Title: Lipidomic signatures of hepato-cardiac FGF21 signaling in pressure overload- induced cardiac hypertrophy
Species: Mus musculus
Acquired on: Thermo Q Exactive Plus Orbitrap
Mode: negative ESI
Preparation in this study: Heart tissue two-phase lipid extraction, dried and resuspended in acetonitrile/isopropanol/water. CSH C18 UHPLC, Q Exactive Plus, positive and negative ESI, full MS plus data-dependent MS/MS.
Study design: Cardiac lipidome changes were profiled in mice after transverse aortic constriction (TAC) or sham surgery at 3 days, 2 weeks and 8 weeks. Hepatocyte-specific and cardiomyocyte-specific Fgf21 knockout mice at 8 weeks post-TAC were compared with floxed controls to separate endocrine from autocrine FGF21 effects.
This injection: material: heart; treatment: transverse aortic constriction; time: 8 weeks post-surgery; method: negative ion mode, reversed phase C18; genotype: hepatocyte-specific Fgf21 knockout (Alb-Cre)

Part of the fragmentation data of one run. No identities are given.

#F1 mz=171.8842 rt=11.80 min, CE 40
125.891 999
61.987 656
130.086 437
58.028 232
128.107 133
154.087 118
112.075 112
171.883 61
139.891 23
77.092 16
108.941 15
93.002 15

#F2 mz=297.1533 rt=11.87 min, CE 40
297.153 999
183.011 506
197.027 46
184.019 34
256.984 21
216.011 16
140.995 15
230.025 14
199.850 13
228.991 13
276.990 12
112.984 11
188.996 11
79.956 10
61.992 8

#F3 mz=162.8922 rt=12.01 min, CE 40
162.893 999
92.994 65
145.890 59
142.992 33
116.919 20
118.991 12
91.017 6
94.993 6

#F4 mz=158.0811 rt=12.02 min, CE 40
115.919 999
116.070 338
58.028 267
158.081 129
114.091 91
140.071 71
98.060 51
99.924 50
141.889 49
116.927 28
113.925 22
142.890 19
100.932 14
112.075 14

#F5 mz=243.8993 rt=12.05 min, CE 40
61.987 999
159.893 223
197.906 217
243.900 194
200.851 73
99.924 39
115.919 28
100.924 21
119.922 19
151.912 19
158.892 16
199.850 11

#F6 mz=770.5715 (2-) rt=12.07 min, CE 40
307.264 999
770.573 781
283.264 399
279.232 174
309.280 160
281.250 105
140.011 66
311.296 61
480.307 50
1034.931 45
818.192 40
974.241 39
608.316 38
285.801 36
454.977 35
143.506 33
196.038 32

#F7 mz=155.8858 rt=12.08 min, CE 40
155.886 999
139.891 104
58.028 39
84.044 39
86.023 13
74.108 9

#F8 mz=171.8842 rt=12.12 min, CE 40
125.891 999
61.987 700
130.086 546
58.028 287
128.107 153
112.076 140
154.086 137
171.884 66
139.890 38
82.008 20

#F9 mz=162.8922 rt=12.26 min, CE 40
162.893 999
145.889 73
92.994 61
142.991 30
116.920 26
118.991 13

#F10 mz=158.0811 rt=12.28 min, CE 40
115.919 999
116.070 284
58.028 245
158.081 110
114.091 83
140.071 72
141.889 50
98.060 48
116.927 43
99.924 31
142.890 23
112.075 21
132.922 15
100.932 14

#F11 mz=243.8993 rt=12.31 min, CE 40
61.987 999
197.906 204
243.900 200
159.893 197
200.851 68
99.924 38
151.912 22
119.922 21
115.919 18
100.924 18
158.892 15
199.851 11

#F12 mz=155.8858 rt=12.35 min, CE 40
155.886 999
139.891 83
84.044 34
58.028 27
71.012 13
85.028 11

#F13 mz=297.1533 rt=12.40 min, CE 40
297.153 999
183.011 558
197.028 62
184.018 32
228.990 27
216.010 23
256.985 22
79.956 19
199.850 15
197.043 14
170.003 12
280.760 11
108.989 11
174.928 11
92.994 10
239.073 10
68.994 10
59.924 10
140.995 9

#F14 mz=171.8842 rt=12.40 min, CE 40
125.891 999
61.987 728
130.086 431
58.028 193
154.086 109
112.075 97
128.107 96
171.884 66
109.094 15
86.086 13

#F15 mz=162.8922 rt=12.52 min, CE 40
162.893 999
145.889 58
92.994 54
116.920 36
142.992 27
118.991 17
68.994 11
116.927 7
79.956 6
94.992 5

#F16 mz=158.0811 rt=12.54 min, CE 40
115.919 999
116.070 250
58.028 218
158.081 111
114.091 75
140.071 66
98.060 50
141.889 46
116.928 44
99.924 35
142.890 17
112.076 16
113.925 13
100.932 12
132.922 11

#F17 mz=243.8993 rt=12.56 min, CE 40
61.987 999
159.893 354
197.906 195
243.900 183
200.851 89
99.924 66
115.919 46
100.924 30
151.913 30
158.892 26
119.922 21
199.850 14
161.893 14

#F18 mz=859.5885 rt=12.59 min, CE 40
115.919 999
158.974 229
116.927 25
209.829 25
206.927 25
99.924 24
78.957 18

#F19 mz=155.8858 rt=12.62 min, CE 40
155.886 999
139.891 84
58.028 44
84.044 40
85.028 16
123.032 10

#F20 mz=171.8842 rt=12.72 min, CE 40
125.891 999
61.987 656
130.086 600
58.028 246
128.107 158
154.086 153
112.076 146
171.883 84
139.892 20
69.041 19
99.925 19
62.909 16

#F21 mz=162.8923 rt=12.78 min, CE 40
162.893 999
92.994 67
145.889 54
116.919 34
142.992 32
118.992 17
68.994 6
119.013 6

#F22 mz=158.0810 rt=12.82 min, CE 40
115.919 999
116.070 321
58.028 280
158.081 119
140.071 79
114.091 74
141.889 61
98.060 50
116.927 31
99.924 30
112.075 25
142.890 19
100.932 17
113.925 15

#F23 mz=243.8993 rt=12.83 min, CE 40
61.987 999
159.893 211
197.906 193
243.900 182
200.850 58
99.924 36
119.923 22
151.912 20
100.924 20
115.919 17
158.892 13

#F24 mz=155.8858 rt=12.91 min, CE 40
155.886 999
139.891 100
58.028 45
84.044 43
85.028 19
96.045 11

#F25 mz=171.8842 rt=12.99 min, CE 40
125.891 999
61.987 714
130.086 378
58.028 164
128.107 115
154.086 113
112.076 101
171.884 61
156.945 10

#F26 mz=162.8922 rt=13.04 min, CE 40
162.893 999
92.994 96
145.890 64
142.992 46
116.919 38
118.991 21
68.994 10
91.017 8
135.044 7
79.956 6
119.049 6
86.069 5
156.057 5

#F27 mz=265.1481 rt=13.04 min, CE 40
96.959 999
265.148 799
216.989 87
244.984 73
204.992 48
156.989 39
224.997 38
112.984 35
178.992 33
245.006 31
176.996 26
56.031 21
59.926 18

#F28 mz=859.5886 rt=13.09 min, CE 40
115.919 999
158.974 274
78.957 28
116.927 25
813.417 20
129.015 20
129.001 19

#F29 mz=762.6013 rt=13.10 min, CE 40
61.987 999
255.235 92
702.585 33
755.493 20
207.849 19
63.999 19
239.303 18

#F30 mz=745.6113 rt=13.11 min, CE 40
61.987 999
699.605 835
282.908 375
338.196 370
340.894 364
736.559 358
307.362 348
391.024 338
65.894 312

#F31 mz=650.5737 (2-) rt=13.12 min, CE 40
604.567 999
350.344 282
964.584 93
1086.568 92
196.281 88
205.657 85
99.850 78
262.627 75

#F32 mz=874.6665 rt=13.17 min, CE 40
61.987 999
78.958 72
797.657 70
874.672 16
168.042 13

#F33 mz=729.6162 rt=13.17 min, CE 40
281.248 999
282.252 624
78.957 189
683.614 121
591.219 75
375.080 70
226.879 70
226.900 67
144.915 63
90.085 62

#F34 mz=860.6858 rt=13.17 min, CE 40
115.919 999
78.958 711
800.665 383
116.920 230
158.975 208
168.042 124
80.962 84
159.975 61
799.665 53
798.655 29
99.924 28
281.249 24
169.046 24
166.945 12
170.046 11
142.136 10
102.968 10

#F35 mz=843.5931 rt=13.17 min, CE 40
115.919 999
158.975 248
78.957 76
783.633 50
116.927 25
168.042 17
100.932 16
99.924 16
727.080 15
149.807 14
768.041 14
95.854 13

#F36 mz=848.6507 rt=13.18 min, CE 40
61.987 999
78.957 192
798.660 90
771.643 74
168.043 38
848.643 20
93.892 11
812.628 10
266.133 10

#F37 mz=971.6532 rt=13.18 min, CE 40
115.919 999
158.974 345
99.924 51
116.927 33
923.959 18
337.088 15
218.278 15

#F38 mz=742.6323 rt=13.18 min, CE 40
61.987 999
384.986 16
284.198 14
331.909 13
99.039 13
116.905 13

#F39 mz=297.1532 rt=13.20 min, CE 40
297.153 999
183.011 495
197.027 50
216.010 27
228.990 19
256.984 19
184.019 18
62.963 17
79.956 16
276.990 13
230.027 10
216.991 9
140.994 9
171.886 8
152.995 8

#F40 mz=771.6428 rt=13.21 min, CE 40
78.958 999
771.641 481
168.042 194

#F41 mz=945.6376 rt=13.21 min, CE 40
115.919 999
158.974 280
116.927 35
99.924 24
100.932 12

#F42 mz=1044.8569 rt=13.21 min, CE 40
693.666 999
734.058 954
615.963 914
228.879 902
152.023 884
869.933 876
213.022 741

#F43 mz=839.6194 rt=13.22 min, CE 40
115.919 999
158.974 215
763.049 32
687.522 25
99.924 24
375.998 23
434.476 23
634.980 23
382.264 22
85.030 22
211.784 22
64.096 19
98.972 17

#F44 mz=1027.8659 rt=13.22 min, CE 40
699.601 999
325.188 865
981.859 790
724.314 617
438.086 608
81.009 594

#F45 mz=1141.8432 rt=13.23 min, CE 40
115.919 999
158.974 274
99.924 66
116.927 35
113.925 17
928.844 15
612.766 14
226.867 13
343.706 13
911.805 13

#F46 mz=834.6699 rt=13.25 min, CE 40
78.958 999
283.264 978
774.633 694
255.233 168
168.042 146
80.962 125
311.297 104
773.642 61
772.637 48
170.046 45
508.347 42
169.046 37
410.004 27
490.282 25
151.810 24
184.890 23

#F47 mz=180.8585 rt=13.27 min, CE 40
180.858 999
163.887 48
79.956 33
68.994 25
92.993 25
136.982 24
164.894 23
161.001 18
140.995 16
160.985 15
132.990 11
94.992 9
66.997 8
130.992 7

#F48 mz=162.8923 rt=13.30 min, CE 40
162.893 999
92.994 132
142.992 70
145.890 53
116.920 46
118.991 30
68.994 18
114.999 11
79.956 11
94.993 8
136.077 7
91.017 6
64.925 5

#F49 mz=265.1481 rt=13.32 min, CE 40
96.959 999
265.148 757
244.984 94
216.990 80
178.991 79
245.005 55
205.008 45
176.995 42
197.002 28
224.997 28
79.956 27
177.014 26
128.994 25
184.985 25
99.003 25
125.068 23
61.086 21

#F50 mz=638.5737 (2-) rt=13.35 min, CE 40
592.568 999
336.328 337
293.285 85
237.223 77
310.310 65
352.323 58
562.558 56
263.238 53
544.545 43
309.319 32
311.297 31
729.062 31
840.051 29
1051.002 28
356.547 28
383.713 27
787.913 27
613.527 26
273.787 25
120.024 24
106.300 24
126.688 24

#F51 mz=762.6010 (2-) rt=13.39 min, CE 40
255.233 999
327.236 727
895.795 552
840.874 491
115.919 450
1420.769 449
559.320 433
242.941 428
149.332 387
110.610 380
